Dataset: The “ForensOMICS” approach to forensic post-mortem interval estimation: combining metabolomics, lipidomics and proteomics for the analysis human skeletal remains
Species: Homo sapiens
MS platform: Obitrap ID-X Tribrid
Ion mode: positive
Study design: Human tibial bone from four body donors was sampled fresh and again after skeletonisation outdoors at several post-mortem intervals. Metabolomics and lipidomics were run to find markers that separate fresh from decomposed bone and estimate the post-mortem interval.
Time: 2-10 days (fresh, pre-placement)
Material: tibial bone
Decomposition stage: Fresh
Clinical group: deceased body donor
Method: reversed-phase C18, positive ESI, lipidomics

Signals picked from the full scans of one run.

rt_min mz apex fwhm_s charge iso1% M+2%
12.73 607.4294 5.9e5 7 3 58 -
12.73 483.3765 5.0e5 15 - - -
12.73 833.7780 4.8e5 8 - - -
12.73 834.7894 4.7e5 8 - - -
12.73 533.7181 4.5e5 19 - - -
12.74 513.3873 5.2e5 25 2 79 -
12.74 505.8915 4.3e5 21 - - -
12.75 534.0527 4.7e5 10 - - -
12.76 419.3163 6.5e5 24 - - -
12.76 563.0686 4.7e5 19 - - -
12.76 464.3739 4.2e5 9 - - -
12.77 422.3847 5.0e5 18 1 34 -
12.78 647.4591 4.9e5 19 1 51 -
12.78 378.3587 4.1e5 16 - - -
12.80 708.5118 5.7e5 18 1 61 -
12.81 505.3903 6.8e5 19 - - -
12.81 563.4032 4.8e5 18 - - -
12.82 550.4190 4.0e5 4 - - -
12.83 923.7448 9.5e5 4 1 45 21
12.83 548.3938 5.2e5 22 3 91 -
12.85 898.7320 4.4e5 5 - - -
12.87 901.6246 7.0e5 12 - - -
12.88 903.9042 9.1e5 7 - - -
12.89 603.5350 2.1e6 6 - - -
12.89 877.7023 2.1e6 7 - - -
12.89 578.5227 1.4e6 5 - - -
12.89 903.7138 1.3e6 7 1 31 -
12.89 903.9538 6.4e5 4 - - -
12.89 881.8169 1.1e6 7 - - -
12.89 959.8820 5.0e5 11 - - -
12.89 887.6068 4.9e5 10 - - -
12.89 934.8655 4.9e5 8 - - -
12.89 878.1096 4.8e5 6 - - -
12.89 551.5032 4.3e5 5 - - -
12.90 895.2115 8.6e5 4 - - -
12.90 885.1889 8.5e5 4 - - -
12.90 920.8514 4.8e5 6 - - -
12.91 856.7434 1.2e6 10 - - -
12.91 877.9337 9.6e5 7 - - -
12.91 947.8721 5.5e5 7 - - -
12.91 908.8453 4.8e5 8 - - -
12.91 778.5458 4.8e5 4 - - -
12.91 1125.8282 4.3e5 11 - - -
12.92 933.8585 1.8e6 11 - - -
12.92 902.9001 1.4e6 8 - - -
12.92 604.5384 1.2e6 5 - - -
12.92 876.4702 5.5e5 5 - - -
12.94 1008.7383 5.6e5 10 - - -
12.94 425.3672 4.8e5 10 - - -
12.94 607.0949 5.5e5 4 - - -
12.97 958.8768 6.4e5 12 - - -
12.97 1140.8164 4.9e5 4 - - -
12.98 855.7404 2.1e6 10 - - -
12.98 897.7304 8.8e5 12 1 49 29
12.98 957.8661 6.6e5 9 - - -
12.99 923.7437 7.3e5 8 1 59 -
13.01 956.8617 9.8e5 9 - - -
13.05 869.7563 1.0e6 10 - - -
13.05 832.7749 6.0e5 6 1 60 -
13.05 884.8059 4.7e5 6 1 79 -
13.06 838.7851 1.3e6 9 1 55 19
13.06 858.7904 1.0e6 5 1 66 -
13.08 708.5116 7.5e5 20 - - -
13.12 888.8006 9.9e5 6 1 62 -
13.13 895.7720 2.1e6 10 1 65 22
13.13 862.7851 1.5e6 5 1 55 -
13.13 954.8474 7.6e5 10 1 60 -
13.13 422.3847 6.3e5 18 1 30 -
13.13 870.7593 6.2e5 10 - - -
13.13 921.7874 6.0e5 7 1 63 26
13.14 848.7693 2.0e6 4 1 57 -
13.14 900.8006 1.0e6 4 1 62 -
13.14 822.7535 7.3e5 4 - - -
13.14 846.7537 6.6e5 5 1 71 -
13.14 820.7381 6.6e5 3 - - -
13.14 872.7690 6.4e5 4 1 51 -
13.14 911.7444 4.2e5 10 1 75 28
13.17 808.7751 1.8e6 6 1 65 -
13.17 863.8250 6.7e5 6 - - -
13.17 887.8240 4.0e5 7 - - -
13.19 860.8057 1.9e6 9 1 57 -
13.19 862.8204 1.4e6 7 - - -
13.19 886.8209 5.6e5 7 - - -
13.19 749.0380 4.9e5 20 - - -
13.19 810.7857 4.6e5 5 - - -
13.19 813.7306 4.1e5 4 - - -
13.21 888.8362 7.6e5 7 1 59 -
13.21 519.3772 4.4e5 9 - - -
13.21 865.5951 4.0e5 4 - - -
13.33 935.8033 1.4e6 5 1 64 24
13.36 925.7614 9.0e5 9 - - -
13.36 904.7261 8.0e5 5 - - -
13.36 946.8779 1.5e6 6 - - -
13.36 904.7479 6.0e5 4 - - -
13.38 926.7647 6.3e5 9 1 37 -
13.39 890.8173 2.4e6 3 - - -
13.39 527.4349 2.3e6 2 1 16 -
13.39 571.4610 2.1e6 2 1 21 -
13.39 688.5206 2.0e6 2 1 38 -
13.39 659.5135 1.9e6 2 1 20 -
13.39 615.4871 1.8e6 2 - - -
13.39 540.4472 1.8e6 4 1 29 -
13.39 835.5855 1.5e6 4 1 53 -
13.39 858.1003 1.3e6 2 - - -
13.39 584.4369 1.3e6 2 - - -
13.39 557.4452 1.2e6 2 1 23 -
13.39 513.4194 1.2e6 2 - - -
13.39 1080.7976 1.2e6 2 1 59 24
13.39 834.6144 1.2e6 2 - - -
13.39 380.3379 1.1e6 2 1 17 -
13.39 1036.7706 1.1e6 2 - - -
13.39 948.7179 1.0e6 2 1 51 27
13.39 920.8619 1.0e6 7 1 53 22
13.39 992.7444 1.0e6 2 1 50 -
13.39 879.6113 9.6e5 2 1 56 -
13.39 822.0721 9.4e5 4 - - -
13.39 947.8817 9.2e5 6 - - -
13.39 1124.8241 8.9e5 4 - - -
13.39 1168.8495 8.5e5 2 1 64 28
13.39 747.5669 8.2e5 2 1 19 -
13.39 772.6145 7.9e5 4 1 31 -
13.39 672.4897 7.6e5 3 - - -
13.39 672.5258 7.6e5 2 1 40 -
13.39 956.8620 7.5e5 6 1 91 -
13.39 1096.7914 7.4e5 2 1 36 -
13.39 771.0514 7.4e5 2 - - -
13.39 728.5886 7.3e5 2 - - -
13.39 1184.8456 7.1e5 2 - - -
13.39 388.2549 7.1e5 2 - - -
13.39 1052.7658 7.0e5 2 1 59 -
13.39 918.8462 6.5e5 2 - - -
13.39 851.7885 6.4e5 3 - - -
13.39 872.7706 6.4e5 5 - - -
13.39 749.0386 6.3e5 2 - - -
13.39 846.7535 6.3e5 3 1 46 -
13.39 844.0845 6.2e5 7 - - -
13.39 716.5519 6.1e5 8 - - -
13.39 858.6021 6.1e5 6 - - -
13.39 920.6859 6.0e5 2 1 66 -
13.39 716.5154 5.9e5 2 1 58 -
13.39 820.5981 5.7e5 2 - - -
13.39 1140.8166 5.6e5 2 1 45 -
13.39 585.4766 5.6e5 3 - - -
13.39 596.5098 5.3e5 4 - - -
13.39 658.4747 5.1e5 2 - - -
13.39 793.0645 5.1e5 4 - - -
13.39 532.3847 5.1e5 2 - - -
13.39 866.0978 5.0e5 5 - - -
13.39 905.7290 4.9e5 6 - - -
13.39 576.4112 4.9e5 5 - - -
13.39 902.6276 4.9e5 2 - - -
13.39 407.3375 4.8e5 3 - - -
13.39 760.5423 4.8e5 2 - - -
13.39 1009.7439 4.7e5 4 - - -
13.39 510.4005 4.7e5 5 - - -
13.39 620.4365 4.7e5 2 - - -
13.39 961.8934 4.6e5 7 1 29 -
13.39 864.6245 4.5e5 4 - - -
13.39 817.6435 4.4e5 3 - - -
13.39 476.3070 4.3e5 5 - - -
13.39 629.5028 4.2e5 3 - - -
13.39 791.5935 4.1e5 5 - - -
13.39 488.3590 4.0e5 3 - - -
13.39 700.5558 4.0e5 2 - - -
13.43 885.7783 8.1e5 7 1 26 -
13.43 539.0502 4.9e5 5 3 87 -
13.43 846.7533 3.9e5 11 - - -
13.43 899.7456 4.5e5 7 1 78 -
13.46 636.7807 4.4e5 4 - - -
13.51 860.8058 6.8e5 7 1 66 -
13.54 866.8162 4.1e5 9 - - -
13.55 369.3522 5.1e5 5 - - -
13.58 918.8474 1.4e6 10 - - -
13.62 892.8318 1.6e6 12 1 62 28
13.62 888.8365 9.6e5 9 1 66 -
13.62 919.8505 8.4e5 10 - - -
13.65 904.8304 2.1e6 2 1 68 -
13.65 890.8511 1.6e6 6 1 56 -
13.65 878.8134 1.1e6 2 1 71 -
13.65 932.8615 7.6e5 2 1 56 -
13.65 867.7765 6.0e5 6 1 62 -
13.65 810.7906 4.1e5 6 - - -
13.65 841.7607 4.0e5 5 1 49 -
13.80 960.8935 2.0e6 7 1 69 -
13.80 958.8788 1.5e6 6 1 69 -
13.80 466.4105 6.0e5 4 - - -
13.80 986.9090 5.1e5 6 1 54 30
13.80 937.8189 4.2e5 7 1 57 -
13.83 962.9019 5.4e5 7 1 30 -
13.84 911.8031 7.5e5 5 1 70 26
13.87 880.8319 1.0e6 6 1 55 -
13.88 876.7996 2.2e6 2 1 55 -
13.88 874.7848 1.5e6 2 1 66 -
13.88 848.7688 1.1e6 2 1 58 -
13.88 904.8299 1.0e6 2 - - -
13.88 903.8194 9.8e5 2 - - -
13.88 850.7825 6.9e5 2 - - -
13.88 900.8005 6.7e5 2 1 59 -
13.88 846.7537 6.0e5 2 1 61 -
13.88 872.7692 4.8e5 2 - - -
